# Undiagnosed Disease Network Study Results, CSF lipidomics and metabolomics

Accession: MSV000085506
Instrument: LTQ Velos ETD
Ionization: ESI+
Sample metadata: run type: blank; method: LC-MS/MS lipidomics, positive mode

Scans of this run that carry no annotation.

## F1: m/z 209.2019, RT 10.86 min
LARGE: m/z 191.104; 149.034; 167.160
MEDIUM: m/z 152.155; 182.173; 192.233; 151.088; 153.192; 113.055; 163.189; 181.202; 124.151; 166.201

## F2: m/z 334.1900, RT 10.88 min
LARGE: m/z 317.196; 334.193; 101.062; 171.096; 113.045; 316.320
MEDIUM: m/z 115.079; 97.049; 149.056; 169.180; 167.175; 111.059; 274.244; 109.055; 131.118; 257.168; 271.186; 127.060; 157.174; 123.103; 173.039; 277.067; 95.124; 141.167; 299.265; 155.085; 139.106; 275.221; 187.120; 276.125; 143.143; 306.154; 129.124; 281.033; 204.191; 195.095

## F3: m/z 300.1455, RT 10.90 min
LARGE: m/z 283.130; 282.224
MEDIUM: m/z 240.175; 241.147; 254.187; 259.058; 223.111
SMALL: m/z 273.155; 214.882

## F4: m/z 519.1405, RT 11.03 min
LARGE: m/z 281.052; 299.063; 149.045
MEDIUM: m/z 344.977; 415.038; 326.968; 147.066; 221.085; 341.019; 359.031; 223.065; 167.057; 239.094

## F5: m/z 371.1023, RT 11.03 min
LARGE: m/z 285.011; 355.071; 267.000
MEDIUM: m/z 281.052; 299.063; 149.045
SMALL: m/z 268.980

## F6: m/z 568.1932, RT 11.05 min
LARGE: m/z 355.071; 237.080; 281.052; 223.064
MEDIUM: m/z 299.062; 149.046; 285.011; 266.994; 415.045; 359.027; 341.019; 336.663; 348.843; 476.295

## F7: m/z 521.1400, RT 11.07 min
LARGE: m/z 505.087
MEDIUM: m/z 283.057; 281.021; 282.042; 299.092; 504.013; 301.073

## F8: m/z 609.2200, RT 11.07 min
LARGE: m/z 591.512; 551.217; 548.932; 592.390; 521.383; 535.342; 479.283; 590.573
MEDIUM: m/z 351.212; 565.134; 573.152; 579.244; 436.892; 445.489; 434.360; 547.396; 421.323; 474.133; 237.119; 463.387; 563.295; 322.175; 600.750; 277.090; 399.268; 507.095; 524.882; 453.216; 573.923; 337.318; 365.236; 552.237; 307.259; 509.064; 345.105; 361.147

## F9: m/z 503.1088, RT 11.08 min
LARGE: m/z 281.052; 149.046; 299.063; 344.978; 415.039; 326.967; 147.066
MEDIUM: m/z 221.085; 341.019; 359.030; 167.056; 239.096

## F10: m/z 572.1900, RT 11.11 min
LARGE: m/z 523.041
MEDIUM: m/z 563.398; 375.197; 373.102; 555.365
SMALL: m/z 554.471

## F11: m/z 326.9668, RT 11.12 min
LARGE: m/z 326.967
MEDIUM: m/z 215.071
SMALL: m/z 137.024; 311.942; 105.034; 312.945

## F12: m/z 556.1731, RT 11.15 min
LARGE: m/z 223.065; 281.052; 355.071; 299.062; 225.045
MEDIUM: m/z 285.011; 297.083; 133.086; 207.033; 538.383
SMALL: m/z 192.946; 340.419; 327.948

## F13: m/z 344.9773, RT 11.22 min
LARGE: m/z 327.201; 328.215; 271.211; 285.158
MEDIUM: m/z 287.163; 197.062; 301.057; 286.154; 195.194; 263.021; 211.151; 309.110; 213.155; 299.161; 259.240; 220.905; 121.161; 289.213; 283.287; 326.206; 303.086; 225.186; 137.129; 123.111; 183.206; 261.258; 153.131; 182.217; 169.103
SMALL: m/z 300.198; 239.234; 229.022; 255.124; 227.130; 281.936; 260.220

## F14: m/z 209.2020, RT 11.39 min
LARGE: m/z 191.065; 149.138; 182.216; 167.160
MEDIUM: m/z 152.176; 139.115; 151.042; 192.129; 163.116; 135.090; 113.104; 153.073; 166.216
SMALL: m/z 165.201

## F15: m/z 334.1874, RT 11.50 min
LARGE: m/z 317.136; 101.059; 171.197; 115.140; 316.263; 113.142; 299.147
MEDIUM: m/z 149.145; 169.179; 111.106; 167.093; 123.095; 257.105; 139.133; 99.095; 157.067; 273.966; 131.152; 155.198; 267.227; 141.144; 189.051; 249.159; 225.263; 290.185; 271.113; 204.234; 243.125; 173.145; 245.129; 241.246; 227.148; 207.237; 247.001; 274.970; 297.775

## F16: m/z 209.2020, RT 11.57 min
LARGE: m/z 191.175; 149.025; 167.034; 182.198
MEDIUM: m/z 152.158; 139.139; 192.186; 151.113; 153.179; 163.149; 124.090
SMALL: m/z 100.136

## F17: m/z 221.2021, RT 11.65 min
LARGE: m/z 203.132; 175.188; 161.144; 163.205
MEDIUM: m/z 193.231; 162.096; 204.190; 165.145; 179.227; 180.132; 111.147; 177.115; 147.138; 109.127; 189.164
SMALL: m/z 121.080; 151.033

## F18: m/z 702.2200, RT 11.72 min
LARGE: m/z 355.071
MEDIUM: m/z 341.019; 223.064; 359.030; 429.090; 281.052; 285.011; 299.062; 371.103; 149.046; 133.086; 297.083; 266.999

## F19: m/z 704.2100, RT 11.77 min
LARGE: m/z 669.094; 447.113
MEDIUM: m/z 445.056; 373.139; 446.176; 371.148; 431.172; 372.084; 222.950; 521.170; 297.083; 667.887; 299.179; 225.088; 355.060; 357.089; 653.320
SMALL: m/z 298.144; 429.173; 430.158; 315.066; 687.283; 224.098; 686.448

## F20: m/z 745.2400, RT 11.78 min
LARGE: m/z 727.611; 728.635; 684.938; 448.969; 657.568; 709.131; 687.824; 443.344
MEDIUM: m/z 700.988; 685.681; 726.900; 515.157; 335.199; 631.173; 660.153; 381.450; 659.232; 529.447; 663.174; 295.216; 615.291; 682.882; 235.012; 541.400; 712.430; 311.235; 671.488; 458.289; 714.016; 340.154; 361.447; 481.385; 716.025; 651.476; 585.587; 667.633

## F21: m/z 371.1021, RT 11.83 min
LARGE: m/z 285.011; 355.071; 267.000
MEDIUM: m/z 281.052; 149.046; 299.063

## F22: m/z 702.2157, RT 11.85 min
LARGE: m/z 355.071; 341.019
MEDIUM: m/z 359.030; 223.064; 281.052; 285.011; 299.062; 429.089; 267.001; 149.045; 225.043; 371.101
SMALL: m/z 207.031

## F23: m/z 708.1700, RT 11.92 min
LARGE: m/z 707.269; 708.217

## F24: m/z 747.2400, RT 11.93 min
LARGE: m/z 729.458; 617.351; 730.473; 687.295; 689.338; 703.237
MEDIUM: m/z 711.434; 399.409; 739.405; 662.048; 612.726; 653.238; 645.420; 547.527; 225.220; 685.037; 528.417; 425.194; 688.209; 647.530; 479.488; 455.286; 643.091; 671.393; 378.405; 618.588; 663.112; 611.256; 660.983; 587.402; 631.320; 615.191; 559.240; 181.068; 659.480; 685.720

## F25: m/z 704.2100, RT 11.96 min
LARGE: m/z 669.199; 447.126
MEDIUM: m/z 373.115; 445.044; 446.096; 223.153; 371.072; 431.104; 668.271; 653.228; 297.090; 429.090; 465.012; 224.978; 299.102; 372.151; 355.204; 521.181; 686.773; 356.019
SMALL: m/z 357.228; 315.062; 281.134

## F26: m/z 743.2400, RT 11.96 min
LARGE: m/z 725.027; 725.819; 669.421; 659.035; 726.755; 683.057; 686.263; 699.666; 661.107; 542.946; 564.926; 345.151; 655.060; 579.528; 571.221; 573.494; 511.236; 354.274; 628.236; 569.336; 708.603; 613.474; 424.135; 489.518; 367.231; 442.064; 311.350; 427.451; 481.151; 517.345; 365.325; 439.288; 653.290; 598.790
MEDIUM: m/z 679.204; 521.073

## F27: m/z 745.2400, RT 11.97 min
LARGE: m/z 727.663; 728.554; 595.249; 660.111; 615.407; 659.319; 363.357; 640.993; 709.178
MEDIUM: m/z 383.021; 715.554; 313.324; 599.096; 503.351; 685.186; 669.189; 596.420; 515.452; 714.597; 423.030; 726.785; 643.390; 467.345; 237.005; 475.351; 560.110; 570.229; 682.459; 522.182; 559.432; 489.265; 272.945; 587.445; 719.376; 685.839; 699.454

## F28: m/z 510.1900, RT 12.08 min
LARGE: m/z 237.080; 239.077; 238.081

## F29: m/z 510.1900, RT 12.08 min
LARGE: m/z 461.159
MEDIUM: m/z 237.067; 239.074
SMALL: m/z 460.348; 238.215

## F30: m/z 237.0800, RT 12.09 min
LARGE: m/z 219.154
MEDIUM: m/z 179.068; 177.231; 220.100; 209.196; 138.123; 123.109
SMALL: m/z 113.089; 180.232; 218.199
